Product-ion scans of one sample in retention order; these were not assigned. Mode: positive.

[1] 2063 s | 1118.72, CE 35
ProductMz,Height
345.26,27
449.57,7
647.34,7
668.47,12
705.53,9
794.34,100
836.30,21
920.54,12
956.10,66
956.71,38
1029.38,16
1054.29,8
1100.00,22
1101.40,11

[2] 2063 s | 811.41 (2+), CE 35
ProductMz,Height
665.80,5
666.59,10
680.13,43
680.99,10
722.70,15
727.78,5
736.62,100
737.56,19
788.19,16
793.23,6
1164.54,12
1165.60,11
1221.60,7
1222.63,6

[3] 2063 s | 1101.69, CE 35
ProductMz,Height
339.25,5
485.29,16
486.31,6
504.26,4
607.27,11
647.37,30
665.31,100
745.34,3
891.34,5
892.39,5
970.56,5
988.52,3
1043.48,15
1083.60,30

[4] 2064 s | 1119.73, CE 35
ProductMz,Height
419.40,13
705.48,16
795.44,25
810.50,31
818.86,35
836.33,14
865.61,14
905.77,16
921.50,20
956.57,74
957.42,100
998.13,14
1083.24,23
1091.51,28

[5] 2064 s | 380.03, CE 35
ProductMz,Height
311.94,100

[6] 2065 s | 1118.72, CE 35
ProductMz,Height
548.40,11
776.76,5
794.54,74
829.74,7
838.85,5
906.41,5
920.28,6
938.68,5
956.35,100
998.07,11
998.71,4
1046.24,4
1082.48,9
1100.89,5

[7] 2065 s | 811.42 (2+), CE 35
ProductMz,Height
666.22,13
680.16,53
681.05,14
722.75,15
736.71,100
737.47,29
788.21,18
788.90,6
793.86,9
1066.52,6
1164.59,12
1165.59,17
1166.58,5
1222.60,7

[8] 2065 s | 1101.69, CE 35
ProductMz,Height
339.25,6
485.30,21
486.25,9
504.26,5
607.17,9
647.29,27
665.23,100
834.11,5
891.45,11
892.46,6
970.44,6
988.55,4
1043.45,19
1083.63,26

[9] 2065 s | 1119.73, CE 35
ProductMz,Height
656.46,13
674.42,8
706.44,12
794.44,15
795.44,65
836.64,9
837.33,10
903.42,14
921.54,16
939.20,12
956.50,28
957.28,100
1061.65,9
1101.51,11

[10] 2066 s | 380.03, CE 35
ProductMz,Height
311.98,100

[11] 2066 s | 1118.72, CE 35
ProductMz,Height
351.06,2
673.37,5
682.04,3
687.57,3
705.24,3
776.42,14
794.39,82
804.64,3
818.22,7
860.09,5
902.30,5
956.31,100
1033.04,3
1064.46,3

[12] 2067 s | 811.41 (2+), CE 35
ProductMz,Height
666.13,11
680.12,54
681.07,9
722.67,12
736.65,100
737.53,15
787.79,8
788.56,16
793.62,7
801.68,7
1065.46,7
1164.51,15
1165.55,9
1222.66,6

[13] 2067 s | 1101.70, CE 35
ProductMz,Height
339.23,5
485.25,13
486.20,7
504.33,4
514.30,3
607.32,10
632.28,3
647.33,27
665.32,100
891.49,7
892.52,8
970.49,7
1043.48,20
1083.53,28

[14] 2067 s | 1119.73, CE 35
ProductMz,Height
673.66,6
764.41,5
794.37,21
795.45,32
798.61,5
818.31,6
837.97,11
903.47,7
921.49,12
939.69,7
957.36,100
1065.46,13
1091.35,7
1101.10,6

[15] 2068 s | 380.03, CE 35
ProductMz,Height
311.94,100

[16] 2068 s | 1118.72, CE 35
ProductMz,Height
520.07,4
705.50,14
715.39,12
794.33,83
797.47,7
818.63,4
902.21,6
920.45,6
956.36,100
980.15,3
1046.53,4
1064.00,4
1082.47,6
1100.57,13

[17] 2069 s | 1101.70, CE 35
ProductMz,Height
339.25,4
485.28,21
486.29,8
504.27,4
598.29,3
607.37,9
647.27,30
665.31,100
891.37,6
892.44,6
970.43,4
988.56,3
1043.47,21
1083.61,25

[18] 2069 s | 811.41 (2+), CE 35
ProductMz,Height
666.11,19
680.14,77
680.96,19
722.68,21
727.86,10
736.30,87
736.91,100
737.52,26
787.84,17
788.54,21
793.28,13
1065.48,11
1164.54,24
1165.58,22

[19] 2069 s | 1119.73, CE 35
ProductMz,Height
638.76,13
674.24,11
689.95,9
794.23,18
795.33,100
837.86,24
873.72,14
903.60,16
921.48,13
956.45,10
957.35,95
999.42,16
1063.71,10
1091.26,8

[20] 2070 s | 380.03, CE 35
ProductMz,Height
312.00,100

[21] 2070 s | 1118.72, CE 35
ProductMz,Height
648.37,4
673.60,6
705.51,12
739.50,5
794.38,100
818.58,7
860.16,4
884.42,5
920.36,8
956.35,98
1055.45,5
1082.57,6
1099.97,4
1100.82,4

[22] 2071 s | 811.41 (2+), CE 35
ProductMz,Height
666.12,19
679.83,23
680.49,41
722.73,17
736.67,100
737.55,29
788.32,25
794.16,6
801.98,8
1065.49,8
1066.53,7
1164.57,15
1165.55,15
1222.59,6

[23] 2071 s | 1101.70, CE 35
ProductMz,Height
339.18,4
485.30,18
486.31,9
504.43,4
607.30,10
647.33,29
665.28,100
891.32,6
892.33,8
970.47,4
988.43,4
1043.47,18
1073.51,4
1083.60,33

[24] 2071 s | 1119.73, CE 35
ProductMz,Height
682.85,7
706.42,14
777.12,6
794.69,22
795.45,65
899.39,5
903.37,17
921.29,9
939.20,8
955.87,13
957.31,100
1074.10,7
1083.29,6
1101.42,10

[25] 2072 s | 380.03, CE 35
ProductMz,Height
311.91,100

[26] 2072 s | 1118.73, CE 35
ProductMz,Height
408.96,14
688.54,9
759.37,5
776.00,5
791.54,5
794.36,84
902.35,17
920.30,6
956.36,100
971.31,6
988.46,7
998.67,5
1064.64,17
1091.99,5

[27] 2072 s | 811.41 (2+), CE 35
ProductMz,Height
666.12,12
680.11,49
681.07,8
722.66,15
736.62,100
737.50,24
788.13,16
789.02,6
793.09,5
1065.54,7
1164.53,14
1165.53,12
1221.56,5
1222.50,5

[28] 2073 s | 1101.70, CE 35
ProductMz,Height
339.19,5
485.32,14
486.16,6
504.23,4
607.26,8
647.33,24
665.24,100
745.34,3
892.44,5
970.45,5
988.65,5
1043.52,18
1073.52,3
1083.51,24

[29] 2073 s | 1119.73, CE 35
ProductMz,Height
535.56,8
673.19,8
777.46,12
794.46,49
795.57,100
796.51,7
810.85,11
837.67,20
867.44,8
903.52,21
956.74,48
957.42,95
1061.83,8
1065.52,12

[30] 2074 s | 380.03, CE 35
ProductMz,Height
311.97,100

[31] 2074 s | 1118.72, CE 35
ProductMz,Height
321.21,8
502.30,7
533.36,13
671.83,7
673.66,8
681.47,14
705.07,21
759.46,7
776.42,11
794.33,100
794.96,10
902.83,11
956.25,94
1100.63,9

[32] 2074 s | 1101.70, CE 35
ProductMz,Height
339.20,5
485.33,21
486.26,8
504.22,5
514.30,4
607.31,10
647.34,32
665.24,100
891.46,8
892.46,3
970.56,4
1043.50,20
1073.70,3
1083.58,31

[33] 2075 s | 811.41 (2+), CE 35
ProductMz,Height
666.44,7
680.17,53
681.03,12
722.70,10
736.33,28
737.02,100
788.19,14
788.90,7
793.56,7
1065.53,5
1066.57,6
1164.61,11
1165.63,14
1222.63,6

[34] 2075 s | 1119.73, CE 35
ProductMz,Height
502.31,7
674.22,16
706.48,13
795.33,56
819.72,4
837.16,5
858.64,8
890.94,9
903.64,5
957.37,100
1073.30,9
1083.35,28
1091.70,13
1101.46,15

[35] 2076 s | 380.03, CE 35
ProductMz,Height
311.95,100

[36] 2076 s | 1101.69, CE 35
ProductMz,Height
339.18,4
391.26,4
485.30,15
486.32,5
504.33,4
607.35,8
632.23,5
647.38,24
665.33,100
891.48,6
970.43,5
1043.46,18
1083.10,4
1083.73,23

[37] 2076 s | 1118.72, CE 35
ProductMz,Height
379.34,12
418.55,14
673.13,16
705.30,31
794.34,100
811.54,14
818.39,50
831.54,11
920.44,17
938.20,11
956.42,67
1007.58,13
1060.83,10
1082.32,14

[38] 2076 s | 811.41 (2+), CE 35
ProductMz,Height
666.11,19
680.06,81
681.02,21
722.67,20
727.90,9
736.34,88
737.04,100
787.85,16
788.49,14
793.19,12
1065.48,12
1164.45,21
1165.53,20
1221.54,13

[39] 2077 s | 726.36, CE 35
ProductMz,Height
319.47,16
424.28,16
449.50,25
523.30,18
609.28,100
610.86,19
627.38,59
628.47,58
657.47,33
681.59,19
685.41,45
706.78,17
708.05,36
716.70,35

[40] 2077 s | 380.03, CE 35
ProductMz,Height
311.92,100

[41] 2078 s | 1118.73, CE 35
ProductMz,Height
592.94,7
607.46,7
681.10,8
682.51,9
778.53,5
794.60,35
796.98,6
836.20,9
861.39,17
920.81,10
956.35,100
989.45,5
1047.50,15
1100.56,14

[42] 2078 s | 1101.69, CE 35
ProductMz,Height
339.17,4
391.30,2
485.30,13
486.21,7
504.38,5
607.29,11
632.37,4
647.35,24
665.26,100
891.38,5
892.40,6
970.48,5
1043.53,15
1083.52,28

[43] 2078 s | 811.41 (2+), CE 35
ProductMz,Height
666.19,26
680.12,74
681.04,15
722.67,20
728.18,9
736.33,66
737.02,100
787.85,12
788.60,19
793.38,11
1065.49,12
1164.51,25
1165.55,14
1221.55,8

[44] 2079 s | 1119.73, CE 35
ProductMz,Height
454.22,13
643.38,7
665.73,19
778.76,9
794.98,72
829.67,21
837.27,18
956.32,9
957.37,100
975.15,38
1003.04,9
1060.16,8
1061.28,23
1100.90,11

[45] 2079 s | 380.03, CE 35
ProductMz,Height
311.93,100

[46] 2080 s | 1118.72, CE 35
ProductMz,Height
373.18,20
535.04,16
564.56,12
778.52,18
788.98,15
794.26,83
795.19,20
820.03,17
836.08,8
902.69,50
956.32,100
1050.66,51
1090.13,30
1100.66,63

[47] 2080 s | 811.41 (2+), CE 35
ProductMz,Height
666.15,13
680.19,51
681.00,13
722.85,12
727.70,6
736.70,100
737.37,24
788.27,19
793.26,9
1065.43,6
1066.50,7
1164.51,11
1165.51,19
1222.51,8

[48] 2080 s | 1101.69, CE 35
ProductMz,Height
339.27,6
485.27,16
486.15,6
504.30,4
607.28,9
632.34,4
647.28,31
665.24,100
891.36,6
892.35,6
970.50,5
1043.52,16
1073.53,4
1083.58,31

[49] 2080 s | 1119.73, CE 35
ProductMz,Height
497.13,37
515.05,20
690.39,21
722.89,25
796.65,28
802.52,26
833.59,12
907.40,13
910.25,13
957.35,100
985.84,22
1013.59,22
1091.63,56
1101.49,67

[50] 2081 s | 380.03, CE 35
ProductMz,Height
311.91,100

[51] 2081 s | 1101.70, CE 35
ProductMz,Height
339.32,5
485.33,16
486.24,7
504.13,6
598.38,3
607.35,10
647.37,29
665.36,100
745.42,4
891.34,8
892.36,7
970.49,8
1043.43,20
1083.60,29

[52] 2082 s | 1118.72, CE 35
ProductMz,Height
632.74,9
650.01,20
673.08,14
682.12,9
725.45,9
757.92,18
776.10,10
794.43,100
908.35,13
919.95,5
956.45,28
1044.71,5
1060.47,12
1099.72,6

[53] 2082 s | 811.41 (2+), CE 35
ProductMz,Height
666.17,13
679.81,21
680.48,36
723.12,7
727.92,8
736.65,100
737.50,25
788.23,20
789.09,6
793.43,10
801.72,6
1065.55,9
1164.58,11
1165.57,13

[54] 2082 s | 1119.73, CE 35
ProductMz,Height
486.47,24
649.09,32
650.37,14
667.47,14
705.37,21
726.13,22
794.90,55
795.57,16
796.59,28
873.00,17
903.37,16
908.57,48
957.22,100
988.02,30

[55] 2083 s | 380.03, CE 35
ProductMz,Height
311.96,100

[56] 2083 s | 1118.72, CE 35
ProductMz,Height
351.32,51
501.55,13
520.33,18
665.95,23
775.89,21
781.50,19
794.33,88
892.39,53
894.53,17
916.07,14
1088.57,29
1090.54,17
1091.59,17
1100.57,100

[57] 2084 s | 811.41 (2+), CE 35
ProductMz,Height
666.09,12
679.89,20
680.49,36
722.75,11
736.70,100
737.54,20
788.20,17
789.13,7
793.22,7
794.09,7
1066.52,7
1164.50,14
1165.58,15
1222.50,7

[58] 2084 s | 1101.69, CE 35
ProductMz,Height
339.23,5
485.29,15
486.16,8
504.36,6
607.31,12
647.28,30
665.21,100
745.35,4
891.41,7
892.33,5
970.52,5
988.48,5
1043.50,16
1083.65,24

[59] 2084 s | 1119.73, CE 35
ProductMz,Height
395.46,12
792.67,14
794.88,25
795.67,49
810.55,35
837.39,18
866.68,26
877.21,34
948.51,16
956.51,12
957.54,66
1074.71,12
1091.92,52
1101.37,100

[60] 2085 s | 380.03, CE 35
ProductMz,Height
312.01,100

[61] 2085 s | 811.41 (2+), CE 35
ProductMz,Height
666.15,15
680.14,50
681.02,9
722.33,6
722.95,8
736.64,100
737.44,25
788.13,18
788.97,7
793.57,8
1065.47,8
1164.48,13
1165.54,12
1222.60,6

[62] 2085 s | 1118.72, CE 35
ProductMz,Height
615.11,34
666.71,59
678.97,37
682.45,11
794.37,36
795.44,25
901.32,25
902.19,39
954.09,67
956.55,100
1021.48,19
1100.06,45

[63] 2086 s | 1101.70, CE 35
ProductMz,Height
339.22,7
485.23,18
486.21,8
504.29,5
607.15,8
632.31,5
637.40,4
647.27,26
665.24,100
891.47,7
892.39,7
970.33,5
1043.42,25
1083.55,31

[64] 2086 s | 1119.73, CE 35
ProductMz,Height
584.23,29
729.83,20
777.33,45
794.15,50
795.27,100
810.49,46
866.41,46
903.33,28
945.01,26
957.66,75
1034.57,37
1090.48,43
1091.42,16
1101.71,18

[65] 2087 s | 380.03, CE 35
ProductMz,Height
311.94,100

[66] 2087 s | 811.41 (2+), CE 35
ProductMz,Height
666.22,10
680.13,45
681.01,12
722.68,8
736.66,100
737.54,17
788.49,16
793.31,4
794.05,7
1065.53,7
1164.54,14
1165.59,13
1166.70,5
1222.65,5

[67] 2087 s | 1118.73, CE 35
ProductMz,Height
486.84,55
664.61,37
705.56,100
740.19,90
794.37,74
795.55,58
826.49,69
888.25,71
908.25,29
987.28,49
1015.25,46
1099.10,26
1103.62,65

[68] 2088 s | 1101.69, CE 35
ProductMz,Height
339.21,6
391.28,3
485.33,16
486.36,5
504.31,3
607.16,9
632.31,3
647.25,26
665.25,100
891.34,5
892.34,5
970.46,5
1043.53,18
1083.56,25

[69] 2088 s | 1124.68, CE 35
ProductMz,Height
863.58,2
994.56,7
995.70,6
1037.67,4
1038.65,4
1065.62,100
1066.60,95
1095.64,4
1096.64,4
1105.66,23
1106.68,25

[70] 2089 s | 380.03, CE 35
ProductMz,Height
311.94,100

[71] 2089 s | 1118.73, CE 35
ProductMz,Height
501.67,24
534.30,12
663.89,28
688.60,51
794.39,54
795.40,38
861.17,42
920.58,55
956.35,100
1044.96,34
1090.26,78
1091.82,49
1100.28,28

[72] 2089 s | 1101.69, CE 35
ProductMz,Height
339.24,7
391.34,4
485.31,18
486.36,7
504.36,4
607.35,13
632.21,5
647.30,32
665.35,100
891.41,8
970.50,5
988.50,6
1043.44,17
1083.59,37

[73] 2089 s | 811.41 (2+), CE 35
ProductMz,Height
666.13,17
680.15,62
680.95,15
722.67,13
728.18,7
736.34,62
737.14,100
787.90,11
788.62,21
794.11,10
1065.47,10
1164.54,16
1165.54,17
1221.58,11

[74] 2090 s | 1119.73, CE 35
ProductMz,Height
315.29,41
327.44,28
683.18,64
763.48,55
777.53,31
780.40,49
795.56,53
796.80,36
891.38,42
920.57,27
938.82,44
940.08,31
1036.63,64
1091.70,100

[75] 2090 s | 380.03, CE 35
ProductMz,Height
311.97,100

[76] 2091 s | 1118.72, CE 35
ProductMz,Height
468.41,75
485.39,22
486.45,46
499.07,18
665.55,42
673.37,18
846.28,100
1008.61,73
1058.59,97

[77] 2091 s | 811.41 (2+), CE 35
ProductMz,Height
666.22,13
667.00,5
680.19,54
681.07,10
723.19,11
736.67,100
737.52,29
788.28,13
788.99,7
793.86,11
1065.51,8
1164.59,14
1165.62,15
1222.54,7

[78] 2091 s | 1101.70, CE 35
ProductMz,Height
339.08,7
485.34,20
486.34,6
504.35,3
607.28,9
647.35,28
665.25,100
891.38,5
892.42,8
970.39,6
988.49,5
1043.40,16
1083.00,3
1083.65,30

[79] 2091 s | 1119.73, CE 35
ProductMz,Height
391.96,17
487.61,55
688.89,29
781.65,79
810.87,100
833.34,20
866.24,100
884.39,51
920.01,33
948.42,70
957.34,43
1006.65,19
1083.14,38
1091.90,29

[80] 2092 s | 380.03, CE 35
ProductMz,Height
311.93,100

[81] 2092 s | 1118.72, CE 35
ProductMz,Height
391.53,79
486.35,50
567.34,36
648.49,73
668.44,58
705.38,20
735.95,35
776.63,28
791.60,15
876.26,72
1072.89,100

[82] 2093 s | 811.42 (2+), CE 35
ProductMz,Height
666.09,13
679.81,28
680.51,29
722.44,7
723.22,10
736.62,100
737.59,15
788.14,16
793.16,6
794.01,6
1065.55,7
1164.51,16
1165.56,10
1221.54,6

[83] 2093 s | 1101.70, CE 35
ProductMz,Height
339.27,6
485.31,21
486.28,7
598.23,4
607.33,11
632.32,4
647.26,31
665.28,100
891.39,8
892.32,3
970.47,7
988.52,4
1043.48,19
1083.65,27

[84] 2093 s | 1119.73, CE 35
ProductMz,Height
412.57,32
485.38,12
584.32,31
706.51,15
796.17,45
809.10,19
810.90,100
909.62,18
956.40,35
962.37,18
1008.85,12
1023.31,19
1099.45,19
1100.92,30

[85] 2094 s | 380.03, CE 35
ProductMz,Height
311.98,100

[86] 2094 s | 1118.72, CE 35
ProductMz,Height
760.79,37
778.79,15
794.50,19
902.92,51
957.16,95
1064.69,89
1068.34,29
1082.74,41
1100.64,100

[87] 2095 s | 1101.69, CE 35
ProductMz,Height
339.14,7
485.28,20
486.22,7
504.26,6
536.22,4
607.28,11
647.24,32
665.27,100
891.46,7
892.46,5
970.57,5
988.52,4
1043.37,21
1083.54,31

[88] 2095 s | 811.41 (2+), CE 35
ProductMz,Height
666.49,10
679.77,20
680.47,41
722.40,6
723.13,9
727.65,6
736.63,100
737.45,23
788.23,16
793.61,7
1065.45,6
1164.55,15
1165.60,14
1221.59,5

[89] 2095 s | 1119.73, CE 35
ProductMz,Height
401.12,28
425.96,21
588.77,24
777.19,31
796.42,15
810.94,21
860.27,43
982.11,45
1039.35,19
1046.40,26
1047.63,52
1054.49,15
1091.78,100
1101.94,49

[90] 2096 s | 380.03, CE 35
ProductMz,Height
311.94,100

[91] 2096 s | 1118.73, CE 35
ProductMz,Height
490.34,5
667.26,5
686.12,6
751.75,5
794.21,29
796.51,13
956.25,37
987.75,9
997.93,8
1034.10,9
1101.37,100
